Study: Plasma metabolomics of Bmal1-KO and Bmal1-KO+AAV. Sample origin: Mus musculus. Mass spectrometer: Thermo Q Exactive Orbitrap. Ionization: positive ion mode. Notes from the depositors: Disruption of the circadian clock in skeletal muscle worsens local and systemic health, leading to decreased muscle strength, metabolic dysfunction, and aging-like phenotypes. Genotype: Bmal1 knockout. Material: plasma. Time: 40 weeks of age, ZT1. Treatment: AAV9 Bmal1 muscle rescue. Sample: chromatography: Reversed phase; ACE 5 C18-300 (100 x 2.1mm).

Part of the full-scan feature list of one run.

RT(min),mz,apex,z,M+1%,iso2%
0.76,410.871,1.2e5,-,-,-
0.76,278.981,9.1e5,-,-,-
0.76,336.940,9.0e5,-,-,-
0.76,227.943,7.7e5,-,-,-
0.76,378.924,6.8e5,-,-,-
0.76,376.928,6.5e5,-,-,-
0.76,222.988,6.4e5,-,-,-
0.76,303.873,6.3e5,-,-,-
0.76,187.956,4.9e5,-,-,-
0.76,245.914,4.7e5,-,-,-
0.76,164.029,4.7e5,-,-,-
0.76,180.003,4.5e5,-,-,-
0.76,273.923,3.5e5,-,-,-
0.76,396.895,2.1e5,-,-,-
0.76,380.921,2.1e5,-,-,-
0.76,380.889,1.8e5,-,-,-
0.77,91.059,7.3e5,-,-,-
0.77,285.903,5.9e5,-,-,-
0.77,264.972,4.9e5,-,-,-
0.77,143.988,4.6e5,-,-,-
0.77,248.999,4.4e5,-,-,-
0.77,287.898,4.0e5,-,-,-
0.77,410.002,3.2e5,-,-,-
0.77,229.940,3.2e5,-,-,-
0.77,338.036,2.7e5,-,-,-
0.77,423.980,2.7e5,-,-,-
0.77,332.955,2.7e5,-,-,-
0.77,338.936,2.5e5,-,-,-
0.77,316.053,2.1e5,-,-,-
0.77,366.023,2.0e5,-,-,-
0.77,390.914,1.8e5,-,-,-
0.77,121.065,1.7e5,-,-,-
0.77,91.055,1.7e5,-,-,-
0.77,117.091,1.5e5,-,-,-
0.77,142.047,8.8e5,-,-,-
0.77,408.007,6.4e5,-,-,-
0.77,133.060,4.9e5,-,-,-
0.77,184.072,3.9e5,-,-,-
0.77,256.102,3.0e5,-,-,-
0.77,257.948,2.8e5,-,-,-
0.77,316.981,2.3e5,-,-,-
0.77,266.971,1.6e5,-,-,-
0.77,441.074,9.5e5,-,-,-
0.77,222.027,8.7e5,-,-,-
0.77,288.073,8.1e5,-,-,-
0.77,215.070,4.8e5,-,-,-
0.77,83.061,3.5e5,-,-,-
0.77,371.100,3.5e5,-,-,-
0.77,108.011,3.3e5,-,-,-
0.77,443.071,3.2e5,-,-,-
0.77,99.081,2.2e5,-,-,-
0.77,380.052,2.0e5,-,-,-
0.77,101.071,7.9e5,-,-,-
0.77,221.063,3.5e5,-,-,-
0.77,73.029,2.8e5,-,-,-
0.77,501.030,1.1e5,-,-,-
0.78,87.044,8.1e5,-,-,-
0.78,190.163,5.7e5,-,-,-
0.78,271.081,5.3e5,-,-,-
0.78,107.049,4.4e5,-,-,-
0.78,101.060,4.0e5,-,-,-
0.78,115.075,3.5e5,-,-,-
0.78,171.089,2.9e5,-,-,-
0.78,129.054,1.2e5,-,-,-
0.78,180.086,9.8e5,-,-,-
0.78,74.061,7.7e5,-,-,-
0.78,119.034,7.5e5,-,-,-
0.78,168.006,4.4e5,-,-,-
0.78,349.121,3.2e5,-,-,-
0.78,113.023,3.2e5,-,-,-
0.78,225.121,2.8e5,-,-,-
0.78,139.112,2.2e5,-,-,-
0.78,125.096,2.0e5,-,-,-
0.78,86.060,1.9e5,-,-,-
0.78,111.044,1.2e5,-,-,-
0.78,179.055,1.1e5,-,-,-
0.78,89.060,1.1e5,-,-,-
0.78,81.034,9.2e5,-,-,-
0.78,91.039,9.1e5,-,-,-
0.78,115.039,8.6e5,-,-,-
0.78,289.091,8.4e5,-,-,-
0.78,204.087,7.6e5,-,-,-
0.78,247.058,6.7e5,-,-,-
0.78,193.078,5.8e5,-,-,-
0.78,168.065,5.6e5,-,-,-
0.78,84.081,5.2e5,-,-,-
0.78,123.044,3.8e5,-,-,-
0.78,202.750,3.1e5,-,-,-
0.78,219.117,2.7e5,-,-,-
0.78,101.023,2.1e5,-,-,-
0.78,113.060,1.1e5,-,-,-
0.78,153.075,1.1e5,-,-,-
0.78,71.050,1.0e5,-,-,-
0.79,117.055,7.5e5,-,-,-
0.79,155.010,3.5e5,-,-,-
0.79,111.117,1.9e5,-,-,-
0.79,429.057,3.2e5,-,-,-
0.79,215.042,2.3e5,-,-,-
0.79,413.083,2.0e5,-,-,-
0.79,154.047,8.6e5,-,-,-
0.79,229.049,3.4e5,-,-,-
0.79,170.970,3.1e5,-,-,-
0.79,380.890,1.9e5,-,-,-
0.79,186.053,1.9e5,-,-,-
0.80,248.999,4.3e5,-,-,-
0.80,217.107,2.7e5,-,-,-
0.80,382.887,2.0e5,-,-,-
0.80,338.903,1.5e5,-,-,-
0.80,306.957,3.4e5,-,-,-
0.80,322.930,3.2e5,-,-,-
0.80,406.078,2.6e5,-,-,-
0.80,443.070,2.3e5,-,-,-
0.80,322.963,2.3e5,-,-,-
0.80,180.003,1.9e5,-,-,-
0.80,501.029,1.8e5,-,-,-
0.80,280.946,1.6e5,-,-,-
0.80,390.105,6.7e5,-,-,-
0.80,158.875,2.8e5,-,-,-
0.80,186.943,2.7e5,-,-,-
0.80,510.815,2.6e5,-,-,-
0.80,328.755,2.3e5,-,-,-
0.80,245.022,2.3e5,-,-,-
0.80,264.011,2.0e5,-,-,-
0.80,350.917,1.9e5,-,-,-
0.81,288.768,9.1e5,-,-,-
0.81,138.906,8.1e5,-,-,-
0.81,216.833,6.7e5,-,-,-
0.81,376.928,6.7e5,-,-,-
0.81,256.820,6.7e5,-,-,-
0.81,378.925,5.3e5,-,-,-
0.81,140.903,5.0e5,-,-,-
0.81,392.902,4.7e5,-,-,-
0.81,404.684,4.1e5,-,-,-
0.81,468.140,4.0e5,-,-,-
0.81,254.825,3.7e5,-,-,-
0.81,332.749,3.4e5,-,-,-
0.81,302.745,3.3e5,-,-,-
0.81,132.102,3.2e5,-,-,-
0.81,306.739,2.8e5,-,-,-
0.81,499.032,2.7e5,-,-,-
0.81,188.825,2.2e5,-,-,-
0.81,338.937,1.9e5,-,-,-
0.81,380.921,1.9e5,-,-,-
0.81,364.698,1.7e5,-,-,-
0.81,233.061,1.7e5,-,-,-
0.81,292.762,1.6e5,-,-,-
0.81,464.640,1.6e5,-,-,-
0.81,319.973,1.6e5,-,-,-
0.81,100.917,1.5e5,-,-,-
0.81,266.971,1.5e5,-,-,-
0.81,176.991,1.5e5,-,-,-
0.81,209.011,1.5e5,-,-,-
0.81,260.161,1.4e5,-,-,-
0.81,314.777,1.3e5,-,-,-
0.81,508.818,1.1e5,-,-,-
0.81,230.809,8.9e5,-,-,-
0.81,270.796,7.6e5,-,-,-
0.81,122.069,7.0e5,-,-,-
0.81,175.058,6.8e5,-,-,-
0.81,286.770,6.7e5,-,-,-
0.81,290.764,5.8e5,-,-,-
0.81,274.791,5.2e5,-,-,-
0.81,304.742,4.5e5,-,-,-
0.81,192.024,4.0e5,-,-,-
0.81,200.858,3.7e5,-,-,-
0.81,406.682,3.6e5,-,-,-
0.81,330.753,3.1e5,-,-,-
0.81,348.723,2.9e5,-,-,-
0.81,164.029,2.9e5,-,-,-
0.81,396.008,2.9e5,-,-,-
0.81,258.816,2.4e5,-,-,-
0.81,420.660,2.3e5,-,-,-
0.81,396.895,2.1e5,-,-,-
0.81,362.700,2.1e5,-,-,-
0.81,398.005,2.1e5,-,-,-
0.81,244.785,2.0e5,-,-,-
0.81,140.980,2.0e5,-,-,-
0.81,484.115,1.7e5,-,-,-
0.81,512.811,1.4e5,-,-,-
0.81,386.713,1.4e5,-,-,-
0.81,198.975,1.3e5,-,-,-
0.81,352.916,1.1e5,-,-,-
0.81,228.812,7.2e5,-,-,-
0.81,116.891,5.7e5,-,-,-
0.81,244.079,4.1e5,-,-,-
0.81,394.900,4.0e5,-,-,-
0.81,276.971,3.8e5,-,-,-
0.81,174.849,3.7e5,-,-,-
0.81,207.998,3.7e5,-,-,-
0.81,346.726,3.6e5,-,-,-
0.81,232.806,3.5e5,-,-,-
0.81,246.784,2.8e5,-,-,-
0.81,388.710,2.3e5,-,-,-
0.81,292.947,2.0e5,-,-,-
0.81,390.708,2.0e5,-,-,-
0.81,460.142,2.0e5,-,-,-
0.81,344.729,1.9e5,-,-,-
0.81,402.687,1.9e5,-,-,-
0.81,200.103,1.7e5,-,-,-
0.81,462.644,1.7e5,-,-,-
